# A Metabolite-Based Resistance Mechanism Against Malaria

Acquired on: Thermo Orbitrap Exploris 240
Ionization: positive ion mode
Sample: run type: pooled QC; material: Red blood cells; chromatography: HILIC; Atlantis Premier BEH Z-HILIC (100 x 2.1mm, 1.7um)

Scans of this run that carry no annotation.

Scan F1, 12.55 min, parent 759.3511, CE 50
84.0808 ... 1000; 110.0711 ... 923; 303.7088 ... 469; 385.2332 ... 463; 557.5657 ... 433

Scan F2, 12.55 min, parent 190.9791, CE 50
60.5137 ... 922; 61.6883 ... 1000; 102.6642 ... 990

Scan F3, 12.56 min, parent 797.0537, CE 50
500.4069 ... 1000; 612.3976 ... 940

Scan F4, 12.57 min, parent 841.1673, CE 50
505.0368 ... 1000

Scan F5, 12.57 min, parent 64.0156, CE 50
56.6986 ... 1000

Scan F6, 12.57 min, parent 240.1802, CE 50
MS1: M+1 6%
80.4831 ... 962; 104.0061 ... 933; 145.0459 ... 964; 166.0965 ... 902; 192.3207 ... 1000

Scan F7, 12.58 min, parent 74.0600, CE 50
46.0650 ... 1000; 74.0600 ... 58

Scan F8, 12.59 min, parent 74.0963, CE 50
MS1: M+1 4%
46.0650 ... 102; 74.0964 ... 1000

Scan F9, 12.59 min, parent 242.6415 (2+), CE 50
58.0651 ... 437; 72.0143 ... 222; 84.0810 ... 1000; 88.0396 ... 562; 153.6128 ... 585; 177.3720 ... 207; 197.6435 ... 308; 240.1716 ... 390

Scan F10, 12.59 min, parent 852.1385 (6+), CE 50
530.5415 ... 1000; 810.2013 ... 820; 997.4998 ... 747; 1591.8706 ... 866

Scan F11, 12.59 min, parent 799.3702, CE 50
84.0808 ... 1000; 95.0830 ... 573; 105.9772 ... 588; 110.0712 ... 985; 190.8093 ... 649; 233.8301 ... 564

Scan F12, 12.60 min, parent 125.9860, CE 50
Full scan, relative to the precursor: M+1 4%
84.9595 ... 506; 87.5388 ... 418; 108.0443 ... 1000

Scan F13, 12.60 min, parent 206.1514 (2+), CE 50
55.6979 ... 136; 58.0651 ... 332; 58.0978 ... 133; 84.0809 ... 205; 89.9986 ... 148; 206.1513 ... 1000; 402.4094 ... 172

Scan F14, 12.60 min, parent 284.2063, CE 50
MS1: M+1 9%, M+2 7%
62.8297 ... 1000; 123.3592 ... 920

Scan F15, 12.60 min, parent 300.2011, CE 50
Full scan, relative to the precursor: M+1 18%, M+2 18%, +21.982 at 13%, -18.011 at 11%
54.1038 ... 826; 57.0235 ... 1000; 57.1321 ... 723; 59.7564 ... 784; 61.3275 ... 778; 62.0563 ... 789; 118.4384 ... 764; 118.6109 ... 816; 163.2183 ... 839; 180.3819 ... 817; 237.2496 ... 802

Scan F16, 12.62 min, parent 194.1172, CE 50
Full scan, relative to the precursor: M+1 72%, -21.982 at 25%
58.0651 ... 222; 107.0494 ... 230; 135.0440 ... 1000; 147.1867 ... 74; 194.1176 ... 507

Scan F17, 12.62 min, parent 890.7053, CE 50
550.9167 ... 714; 654.3575 ... 1000

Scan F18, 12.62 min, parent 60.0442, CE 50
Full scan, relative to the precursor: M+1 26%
42.0338 ... 20; 43.0178 ... 346; 60.0443 ... 1000

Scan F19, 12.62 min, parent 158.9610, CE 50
72.0808 ... 1000; 105.4232 ... 654; 131.1172 ... 734; 151.8939 ... 638; 157.4468 ... 782

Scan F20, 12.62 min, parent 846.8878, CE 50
105.9880 ... 227; 110.0716 ... 1000; 120.0821 ... 264; 246.3049 ... 293; 496.5096 ... 272; 770.6156 ... 268

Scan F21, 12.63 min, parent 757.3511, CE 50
84.0808 ... 987; 86.0965 ... 796; 110.0714 ... 1000; 111.0748 ... 306; 120.0807 ... 306; 129.1027 ... 315; 286.7744 ... 289; 338.8651 ... 297; 424.4777 ... 273; 642.1218 ... 298

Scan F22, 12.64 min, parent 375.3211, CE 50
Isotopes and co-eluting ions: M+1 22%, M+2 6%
53.8136 ... 936; 70.0121 ... 885; 73.6062 ... 881; 81.8695 ... 853; 89.7752 ... 736; 91.1393 ... 833; 149.6792 ... 873; 336.3740 ... 1000

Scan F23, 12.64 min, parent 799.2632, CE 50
84.0809 ... 583; 86.0963 ... 327; 110.0715 ... 1000; 129.1022 ... 391; 374.7549 ... 317

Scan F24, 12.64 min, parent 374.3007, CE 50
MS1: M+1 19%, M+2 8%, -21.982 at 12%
64.1554 ... 923; 65.9824 ... 971; 114.2968 ... 988; 323.8734 ... 997; 351.9781 ... 1000

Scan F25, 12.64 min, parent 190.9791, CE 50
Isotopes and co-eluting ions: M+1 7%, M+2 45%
43.9341 ... 842; 54.9909 ... 865; 105.9635 ... 1000; 112.0490 ... 922

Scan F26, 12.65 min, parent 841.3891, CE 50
441.1949 ... 866; 654.3694 ... 899; 767.4391 ... 1000; 777.4689 ... 626

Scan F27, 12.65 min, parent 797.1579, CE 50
496.5530 ... 1000; 497.5450 ... 995

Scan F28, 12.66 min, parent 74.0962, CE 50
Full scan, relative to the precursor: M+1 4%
46.0650 ... 104; 74.0963 ... 1000

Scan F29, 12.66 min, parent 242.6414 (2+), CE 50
53.2742 ... 554; 74.0241 ... 527; 77.0171 ... 598; 84.0806 ... 1000; 88.0398 ... 462; 128.4539 ... 483; 136.5379 ... 518; 198.6462 ... 513; 228.4298 ... 764; 242.6407 ... 649; 259.3918 ... 522; 306.2177 ... 536; 308.7845 ... 505; 316.0087 ... 471

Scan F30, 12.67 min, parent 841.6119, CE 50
654.3528 ... 781; 827.9410 ... 1000; 838.9550 ... 890

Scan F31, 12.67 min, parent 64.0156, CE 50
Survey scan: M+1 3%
41.0552 ... 831; 45.8531 ... 888; 46.3885 ... 823; 46.7042 ... 901; 47.8038 ... 1000

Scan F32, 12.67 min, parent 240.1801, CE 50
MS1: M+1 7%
70.2303 ... 775; 71.2437 ... 688; 75.7243 ... 1000; 87.4876 ... 829; 89.0601 ... 983; 159.9501 ... 850; 213.4921 ... 655; 228.4374 ... 942; 235.9134 ... 809

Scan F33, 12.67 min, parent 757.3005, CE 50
404.2472 ... 387; 419.8599 ... 433; 434.1327 ... 496; 436.7118 ... 401; 451.0552 ... 393; 458.3063 ... 441; 489.1661 ... 360; 495.4710 ... 386; 518.3193 ... 373; 521.2623 ... 356; 560.5755 ... 405; 578.0424 ... 458; 590.5477 ... 382; 598.2696 ... 424; 753.4459 ... 1000

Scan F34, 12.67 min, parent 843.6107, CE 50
813.1558 ... 1000

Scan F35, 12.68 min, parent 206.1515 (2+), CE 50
58.0653 ... 345; 70.0653 ... 210; 77.5108 ... 172; 84.0810 ... 249; 91.0703 ... 163; 105.2398 ... 180; 199.3531 ... 195; 206.1517 ... 1000

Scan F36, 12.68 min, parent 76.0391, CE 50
52.2019 ... 632; 76.0394 ... 1000

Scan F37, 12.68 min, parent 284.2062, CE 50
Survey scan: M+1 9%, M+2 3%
119.8997 ... 839; 121.8894 ... 921; 138.8735 ... 841; 170.9288 ... 1000

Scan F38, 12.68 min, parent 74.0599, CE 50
46.0651 ... 1000; 74.0602 ... 69

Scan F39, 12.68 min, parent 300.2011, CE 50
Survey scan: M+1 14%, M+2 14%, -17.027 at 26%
66.1078 ... 600; 100.7314 ... 632; 120.3416 ... 725; 228.4197 ... 1000

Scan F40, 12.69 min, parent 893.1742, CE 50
404.2607 ... 886; 414.9453 ... 723; 425.2606 ... 988; 431.9165 ... 938; 432.9376 ... 870; 433.8547 ... 986; 442.6315 ... 883; 466.2786 ... 926; 510.5024 ... 741; 562.0837 ... 894; 612.1765 ... 818; 614.1462 ... 729; 616.0517 ... 731; 647.3813 ... 762; 666.3020 ... 780; 679.6199 ... 801; 683.8588 ... 810; 700.1368 ... 1000; 824.7006 ... 950; 832.4589 ... 975; 836.8984 ... 825; 881.3519 ... 768

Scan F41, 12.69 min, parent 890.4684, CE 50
403.1673 ... 775; 767.4371 ... 1000

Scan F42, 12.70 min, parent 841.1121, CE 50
767.4351 ... 1000

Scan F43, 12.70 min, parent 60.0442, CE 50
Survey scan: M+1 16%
42.0338 ... 14; 43.0178 ... 361; 60.0443 ... 1000

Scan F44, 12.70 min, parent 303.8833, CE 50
58.0650 ... 434; 91.0541 ... 1000; 212.2370 ... 275

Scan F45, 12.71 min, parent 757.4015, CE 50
419.9523 ... 1000

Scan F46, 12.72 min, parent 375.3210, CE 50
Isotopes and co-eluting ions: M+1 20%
60.0239 ... 889; 83.6889 ... 902; 107.3232 ... 852; 107.3337 ... 904; 131.8760 ... 822; 136.6514 ... 1000; 146.2929 ... 812; 243.1062 ... 799

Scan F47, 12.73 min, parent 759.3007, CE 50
84.0807 ... 1000; 106.8721 ... 680; 110.0710 ... 917; 307.8871 ... 797; 402.9476 ... 803; 518.7019 ... 744

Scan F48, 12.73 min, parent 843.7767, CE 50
1279.6157 ... 999; 1597.1053 ... 1000

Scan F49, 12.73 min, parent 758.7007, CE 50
89.9861 ... 530; 110.0714 ... 1000; 120.8938 ... 567; 150.1737 ... 647; 162.2093 ... 607; 292.7829 ... 633; 334.7386 ... 547; 350.9998 ... 619

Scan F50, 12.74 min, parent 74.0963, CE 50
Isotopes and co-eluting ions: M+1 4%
46.0650 ... 108; 74.0963 ... 1000

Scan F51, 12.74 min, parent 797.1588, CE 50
614.4020 ... 1000

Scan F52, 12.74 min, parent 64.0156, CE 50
60.3198 ... 1000

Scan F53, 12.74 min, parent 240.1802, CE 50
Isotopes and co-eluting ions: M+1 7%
52.5833 ... 805; 62.5320 ... 850; 65.3936 ... 890; 70.6141 ... 841; 139.9570 ... 874; 162.3235 ... 992; 215.1782 ... 1000

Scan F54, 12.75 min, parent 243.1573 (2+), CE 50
58.0651 ... 641; 66.4296 ... 504; 84.0445 ... 1000; 84.0806 ... 762; 134.5425 ... 542; 365.7479 ... 679

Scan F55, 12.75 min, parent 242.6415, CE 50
58.0648 ... 689; 60.7467 ... 679; 68.8518 ... 663; 69.5796 ... 621; 74.4454 ... 688; 78.6514 ... 806; 84.0807 ... 1000; 179.4919 ... 739; 186.8893 ... 713; 239.4688 ... 917

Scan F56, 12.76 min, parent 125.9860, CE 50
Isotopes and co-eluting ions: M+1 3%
41.2445 ... 226; 45.2495 ... 227; 73.1159 ... 262; 83.5505 ... 240; 84.9595 ... 362; 99.8454 ... 243; 108.0446 ... 1000

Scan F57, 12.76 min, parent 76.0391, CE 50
40.9493 ... 908; 41.9629 ... 799; 43.8121 ... 907; 45.7464 ... 922; 46.0857 ... 865; 46.6227 ... 855; 47.7573 ... 857; 50.8638 ... 833; 50.8668 ... 843; 53.6480 ... 836; 53.9703 ... 953; 54.2983 ... 987; 57.9673 ... 801; 58.7393 ... 951; 58.9787 ... 809; 61.7653 ... 869; 65.8997 ... 936; 66.7818 ... 857; 67.5019 ... 858; 68.5248 ... 1000; 68.6344 ... 933; 71.7201 ... 926

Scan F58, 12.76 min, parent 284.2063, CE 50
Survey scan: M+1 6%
64.2819 ... 1000; 75.7926 ... 895; 225.3265 ... 828; 236.0792 ... 797

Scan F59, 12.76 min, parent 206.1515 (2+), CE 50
57.8295 ... 208; 58.0650 ... 276; 70.0652 ... 223; 84.0810 ... 232; 144.1565 ... 178; 161.8447 ... 182; 206.1526 ... 1000; 220.7136 ... 190; 366.3451 ... 199

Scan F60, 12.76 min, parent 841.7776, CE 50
454.9460 ... 970; 729.1018 ... 957; 830.5769 ... 1000

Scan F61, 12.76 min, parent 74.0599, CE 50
46.0650 ... 1000; 74.0600 ... 53

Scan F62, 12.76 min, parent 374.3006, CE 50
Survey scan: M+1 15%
61.1809 ... 802; 66.3103 ... 849; 78.3747 ... 827; 123.1066 ... 845; 180.4332 ... 1000; 239.3816 ... 824; 292.3863 ... 792

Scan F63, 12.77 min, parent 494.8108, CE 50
78.8858 ... 819; 114.1267 ... 666; 228.4351 ... 1000; 290.5686 ... 795
